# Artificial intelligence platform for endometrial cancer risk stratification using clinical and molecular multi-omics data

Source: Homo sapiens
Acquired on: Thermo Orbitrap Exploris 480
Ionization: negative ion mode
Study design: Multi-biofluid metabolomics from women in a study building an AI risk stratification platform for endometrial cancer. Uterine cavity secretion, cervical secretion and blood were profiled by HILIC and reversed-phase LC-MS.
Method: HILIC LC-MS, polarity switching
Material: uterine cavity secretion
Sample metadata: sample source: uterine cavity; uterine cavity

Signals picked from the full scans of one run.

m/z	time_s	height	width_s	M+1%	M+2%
290.104	184	7.7e5	5	-	-
221.068	184	7.6e5	5	-	-
186.041	184	7.1e5	4	-	-
266.034	184	6.2e5	17	-	-
167.017	184	5.5e5	3	-	-
111.031	184	5.2e5	27	-	-
218.049	184	3.2e6	6	-	-
135.895	184	2.8e6	15	-	-
227.013	184	2.3e6	5	-	-
249.098	184	2.1e6	7	-	-
138.056	184	1.2e6	7	-	-
290.775	184	9.0e5	23	-	-
149.987	184	6.0e5	6	-	-
99.926	184	4.7e5	7	-	-
145.014	184	4.7e5	19	-	-
211.958	185	3.0e6	6	-	-
195.008	185	2.9e6	5	-	-
155.002	185	2.8e6	6	-	-
108.977	185	1.7e6	5	-	-
93.973	185	1.6e6	3	-	-
824.520	185	1.5e6	5	-	-
81.953	185	1.4e6	3	-	-
218.082	185	1.1e6	6	-	-
774.529	185	1.1e6	5	-	-
137.892	185	9.5e5	8	-	-
396.072	185	8.6e5	3	-	-
252.055	185	8.2e5	3	-	-
289.033	185	6.8e5	3	-	-
826.521	185	6.1e5	4	-	-
194.049	185	2.2e6	4	-	-
153.869	185	1.2e6	13	-	-
528.273	185	9.0e5	4	-	-
155.866	185	8.9e5	10	-	-
225.935	185	8.4e5	4	-	-
238.039	185	6.1e5	4	-	-
72.993	185	6.1e5	36	-	-
231.081	185	5.4e5	9	-	-
137.036	186	3.1e6	7	-	-
208.029	186	2.5e6	11	-	-
234.044	186	1.8e6	3	-	-
